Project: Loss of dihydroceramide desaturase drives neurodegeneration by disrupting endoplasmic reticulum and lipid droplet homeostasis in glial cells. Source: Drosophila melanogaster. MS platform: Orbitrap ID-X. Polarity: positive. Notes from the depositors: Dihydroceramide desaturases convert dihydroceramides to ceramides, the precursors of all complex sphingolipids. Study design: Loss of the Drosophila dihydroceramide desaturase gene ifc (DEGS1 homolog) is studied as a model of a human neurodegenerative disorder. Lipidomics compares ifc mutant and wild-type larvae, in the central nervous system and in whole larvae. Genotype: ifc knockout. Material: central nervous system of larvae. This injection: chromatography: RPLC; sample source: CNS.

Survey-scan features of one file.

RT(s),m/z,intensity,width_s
16,581.811,4.4e5,3
16,513.843,3.4e5,2
16,352.935,7.6e5,2
23,225.207,2.2e6,13
23,253.239,1.3e6,7
23,259.168,8.5e5,2
23,226.191,5.4e5,2
23,208.181,3.8e5,16
26,748.827,3.2e5,14
26,352.935,8.3e5,53
26,550.881,5.3e5,25
27,572.863,4.4e5,24
27,374.917,3.9e5,52
34,726.845,3.6e5,21
73,608.089,3.1e5,4
74,441.332,5.1e5,4
75,485.358,4.7e6,4
75,243.183,1.6e6,4
75,664.116,9.7e5,4
75,221.170,3.0e5,4
75,348.070,1.0e6,3
76,308.091,7.6e5,3
76,384.772,2.0e6,3
76,521.335,9.3e5,3
76,535.351,3.2e5,2
77,499.374,9.9e5,2
77,258.110,5.0e5,2
77,250.191,3.9e5,3
77,382.866,3.7e5,2
77,262.907,3.3e5,4
78,203.183,1.3e6,4
78,204.123,1.3e6,4
78,288.860,4.4e5,4
78,284.889,4.0e5,5
79,202.180,1.0e7,4
79,302.196,1.6e6,3
79,456.720,7.9e5,2
79,398.761,7.3e5,3
79,514.679,5.5e5,2
79,246.206,5.1e5,4
79,454.723,4.7e5,2
79,458.717,4.6e5,2
79,430.697,4.4e5,2
79,346.222,4.4e5,4
79,516.676,4.4e5,2
79,423.064,4.2e5,3
79,432.694,4.2e5,2
79,574.634,4.0e5,2
79,572.637,4.0e5,2
79,400.759,3.7e5,3
79,480.747,3.7e5,3
79,314.779,3.4e5,2
79,490.652,3.2e5,2
79,512.682,3.0e5,2
79,242.917,3.0e5,4
79,365.105,3.4e6,4
79,222.889,1.0e6,3
79,280.847,6.4e5,3
79,396.764,6.3e5,3
79,338.806,6.3e5,3
79,216.196,6.2e5,5
79,340.803,5.6e5,3
79,282.844,4.8e5,3
79,256.821,4.6e5,2
79,364.829,4.3e5,3
79,422.788,4.1e5,3
79,254.824,4.0e5,2
79,342.847,3.5e5,4
79,214.006,3.3e5,3
80,244.871,6.5e5,4
80,402.824,6.2e5,3
80,400.827,6.0e5,3
80,302.829,5.4e5,3
80,342.869,5.1e5,3
80,536.802,4.4e5,3
80,206.894,4.2e5,3
80,468.815,4.2e5,3
80,470.812,4.0e5,3
80,392.796,3.8e5,3
80,304.826,3.5e5,3
80,528.770,3.3e5,3
80,344.866,3.0e5,3
81,226.951,4.3e6,3
81,216.923,3.4e6,3
81,420.885,1.3e6,3
81,219.083,1.2e6,3
81,410.856,9.6e5,3
81,352.898,9.4e5,3
81,488.872,9.1e5,3
81,362.926,8.6e5,3
81,556.860,7.3e5,3
81,478.844,6.9e5,3
81,546.831,6.4e5,3
81,312.858,5.5e5,3
81,614.818,5.2e5,3
81,254.899,4.4e5,3
81,322.887,4.2e5,4
81,538.799,3.9e5,3
81,604.790,3.6e5,3
81,616.816,3.5e5,3
81,682.806,3.4e5,3
81,606.787,3.3e5,3
81,430.914,1.1e6,3
81,498.901,6.5e5,3
81,624.847,5.2e5,3
81,566.889,5.0e5,3
81,692.835,3.3e5,3
82,272.186,1.7e6,5
82,569.314,3.0e5,5
83,316.212,8.3e6,7
83,393.209,5.2e5,3
83,437.236,4.9e5,4
83,481.262,4.7e5,5
83,525.288,4.0e5,5
83,520.333,3.0e5,4
84,349.183,5.7e5,3
84,217.105,3.2e7,2
84,261.131,2.1e7,3
84,305.157,3.1e6,3
84,283.175,5.2e5,3
84,365.157,5.0e5,3
84,409.183,4.2e5,3
84,453.210,3.7e5,6
84,476.307,3.3e5,4
84,432.280,3.1e5,4
85,277.105,5.5e6,5
85,233.079,5.5e6,5
85,239.149,3.6e6,2
85,321.131,1.1e6,6
85,240.181,3.6e5,3
85,497.236,3.5e5,5
87,384.772,3.6e5,4
91,305.136,6.5e5,7
92,391.780,6.0e5,6
92,599.390,3.1e6,5
92,215.125,1.3e6,6
92,330.228,1.2e6,6
92,526.361,7.9e5,6
92,289.162,7.2e5,7
92,228.232,5.9e5,7
92,284.207,4.3e5,8
92,348.210,3.9e5,7
92,300.199,3.4e5,6
92,243.120,3.3e5,7
92,267.180,3.0e5,6
97,327.073,7.0e5,3
97,223.090,6.0e5,6
97,613.406,1.4e6,3
97,273.167,9.3e5,4
97,419.775,3.4e5,3
99,334.238,6.8e5,3
99,441.788,2.3e6,4
99,882.568,1.0e6,4
99,533.369,4.7e5,5
101,331.209,4.7e5,4
101,430.243,7.8e6,3
107,273.102,3.3e5,3
112,205.079,1.2e7,4
112,471.073,3.0e6,4
112,548.379,2.1e6,8
112,267.001,3.3e5,6
115,592.405,1.6e6,4
115,636.432,6.1e5,7
115,620.437,4.3e5,4
115,444.332,4.0e5,8
115,308.028,4.0e5,7
115,448.796,3.2e5,4
117,504.353,3.1e6,3
117,532.384,2.7e6,3
117,488.358,2.4e6,3
117,576.411,9.6e5,4
117,549.383,6.7e5,8
117,509.308,4.9e5,3
118,460.327,1.2e6,4
120,460.270,5.3e5,4
120,713.422,1.4e6,4
121,583.377,9.5e5,8
122,296.118,5.4e5,3
122,281.111,4.3e5,6
123,219.095,7.3e5,3
123,246.243,6.7e5,4
123,299.121,5.6e5,6
129,502.316,4.5e6,6
129,488.301,2.0e6,6
129,517.335,4.6e5,6
129,460.269,2.3e7,5
129,415.211,1.5e7,4
129,458.254,6.7e5,5
129,459.249,5.8e5,5
129,437.193,3.5e5,4
129,453.168,3.1e5,4
129,242.917,3.0e5,71
130,432.238,2.6e6,5
130,516.332,1.4e6,6
132,270.316,1.3e6,4
135,250.119,5.5e5,4
137,595.324,1.0e6,5
137,639.350,1.4e6,5
137,684.408,3.0e5,5
138,700.403,2.0e6,4
138,744.429,1.8e6,4
138,656.377,1.4e6,5
138,788.456,1.1e6,4
138,683.377,9.1e5,4
138,832.482,4.8e5,4
139,727.403,4.7e5,4
143,502.316,3.3e5,5
146,304.300,1.5e6,5
154,526.359,3.1e5,4
158,498.804,5.2e5,6
158,245.111,4.0e5,5
163,256.300,3.3e5,6
170,298.347,2.3e6,5
174,478.236,4.6e5,4
174,433.178,3.2e5,4
174,520.283,3.5e5,5
183,722.468,3.9e5,5
184,495.340,4.0e5,4
184,972.646,3.8e5,5
185,678.442,5.6e5,5
187,928.620,8.3e5,5
187,473.327,4.2e5,5
187,634.416,8.2e5,5
188,567.364,3.1e5,5
189,884.594,2.3e6,5
189,590.390,1.4e6,5
189,618.421,4.7e5,5
191,840.568,6.5e6,4
191,546.364,2.5e6,5
191,574.395,1.0e6,4
191,868.599,6.5e5,4
191,528.411,3.4e5,7
191,551.319,3.1e5,4
193,494.324,3.1e5,5
193,502.338,1.5e6,4
193,530.369,1.3e6,4
193,824.573,8.4e5,4
193,507.293,3.7e5,4
194,796.541,8.6e6,5
196,486.343,1.3e6,5
196,458.311,6.8e5,5
197,752.515,1.4e7,5
197,780.547,1.6e6,4
197,773.445,3.4e5,4
197,442.316,1.1e6,5
199,398.290,3.8e5,4
199,414.285,3.4e5,5
200,736.520,3.0e6,5
200,729.418,7.3e5,4
200,708.489,2.8e7,5
200,396.899,6.9e5,8
200,418.881,6.4e5,101
200,220.935,5.3e5,7
200,581.811,4.0e5,3
202,332.331,1.3e6,6
203,664.463,8.2e7,3
203,692.494,1.2e7,2
203,685.392,3.3e6,2
203,669.418,3.2e6,2
203,713.445,1.1e6,2
203,796.542,8.6e5,2
203,734.541,6.3e5,2
203,691.474,5.8e5,2
203,452.277,3.3e5,4
203,840.568,3.1e5,2
205,620.437,6.7e7,3
205,648.468,6.9e6,5
205,641.366,1.4e6,4
205,625.392,1.1e6,5
205,690.515,3.1e5,5
209,440.863,4.3e5,3
210,576.410,8.0e7,3
210,604.442,1.8e7,2
210,597.340,2.4e6,2
210,581.366,1.7e6,3
210,559.384,8.0e5,3
210,646.489,6.5e5,2
210,632.473,3.0e5,2
212,537.340,1.2e6,5
213,532.384,9.5e7,2
213,515.358,9.1e5,5
213,594.845,5.3e5,7
214,560.416,9.8e6,5
214,553.314,7.7e5,5
214,602.463,3.4e5,5
216,572.863,7.6e5,123
216,748.827,4.8e5,2
216,726.845,4.3e5,2
216,770.809,3.0e5,2
217,488.358,3.7e7,7
217,516.389,1.5e7,7
217,471.332,2.3e6,5
217,493.313,1.8e6,7
217,558.436,7.1e5,3
217,544.421,3.2e5,5
219,509.288,5.3e5,7
220,444.332,4.7e7,3
221,472.363,4.5e7,3
221,427.305,5.5e6,4
221,514.410,2.2e6,3
221,449.287,1.9e6,3
221,500.395,1.0e6,3
221,528.426,7.1e5,3
221,465.261,5.1e5,3
221,315.180,3.8e5,3
221,458.348,3.2e5,3
224,428.337,1.5e7,6
224,400.306,1.1e7,5
224,383.279,4.0e6,5
224,470.384,1.3e6,5
224,405.261,7.5e5,6
224,456.368,7.0e5,5
224,271.154,6.6e5,5
224,418.353,4.0e5,5
224,484.400,3.6e5,6
224,355.284,3.2e5,7
224,352.935,1.4e6,117
224,374.917,7.5e5,4
224,550.881,6.1e5,125
224,528.899,3.2e5,117
226,384.311,3.5e6,4
226,356.280,2.5e6,5
226,227.128,4.1e5,5
227,426.358,4.0e5,5
227,640.393,3.2e5,9
234,326.378,1.1e6,6
234,284.331,6.4e5,6
234,498.400,3.3e5,9
240,454.374,3.0e5,11
249,418.353,3.3e5,5
273,454.293,5.7e5,5
295,602.351,4.4e5,7
295,644.398,3.4e5,7
298,480.309,4.5e5,6
313,412.379,3.6e5,6
334,581.811,1.1e6,2
335,532.385,5.9e5,2
335,576.411,5.8e5,2
335,488.358,4.7e5,2
335,620.437,4.6e5,2
335,438.379,3.3e5,21
336,358.368,8.7e6,6
336,462.379,5.3e5,5
336,422.384,3.7e5,23
348,312.363,6.6e5,10
354,781.982,3.7e5,10
357,782.484,3.2e5,11
361,618.379,4.2e6,7
361,576.332,3.0e6,7
361,531.274,2.1e6,6
361,632.395,1.7e6,7
361,604.363,1.3e6,7
361,548.301,7.8e5,7
402,504.390,8.1e5,5
414,682.363,5.8e6,7
414,684.369,5.1e5,7
416,710.395,6.5e5,7
417,654.332,5.3e6,7
417,724.410,3.0e6,7
417,738.426,2.7e6,7
417,683.366,2.2e6,7
417,637.305,2.1e6,7
417,681.343,3.5e5,7
419,702.494,3.5e5,4
455,691.529,3.0e5,4
455,714.605,9.0e5,3
455,732.616,7.2e5,4
461,440.410,6.9e6,7
493,546.400,5.0e5,6
578,770.668,4.1e5,6
598,770.668,3.9e5,3
598,788.678,3.2e5,3
601,747.592,1.4e6,8
601,352.935,1.3e6,8
601,765.602,5.6e5,8
601,550.881,5.1e5,12
601,769.647,4.2e5,9
601,566.846,3.7e5,8
601,443.268,3.4e5,11
602,381.298,3.7e6,6
602,739.606,1.1e6,7
602,742.637,6.6e5,8
602,341.305,5.8e5,7
602,359.316,5.3e5,7
602,760.647,4.9e5,8
603,573.226,3.8e5,10
607,770.668,3.8e5,5
614,637.468,3.1e5,6
624,593.442,3.1e5,7
636,418.881,3.6e5,230
640,468.441,2.6e6,8
640,628.195,7.4e5,6
640,656.226,3.3e5,5
701,220.935,3.4e5,242
716,722.431,2.2e6,5
716,666.368,2.1e6,5
716,621.311,4.7e5,6
716,694.400,4.0e5,5
716,708.415,2.8e6,5
716,638.337,5.7e5,5
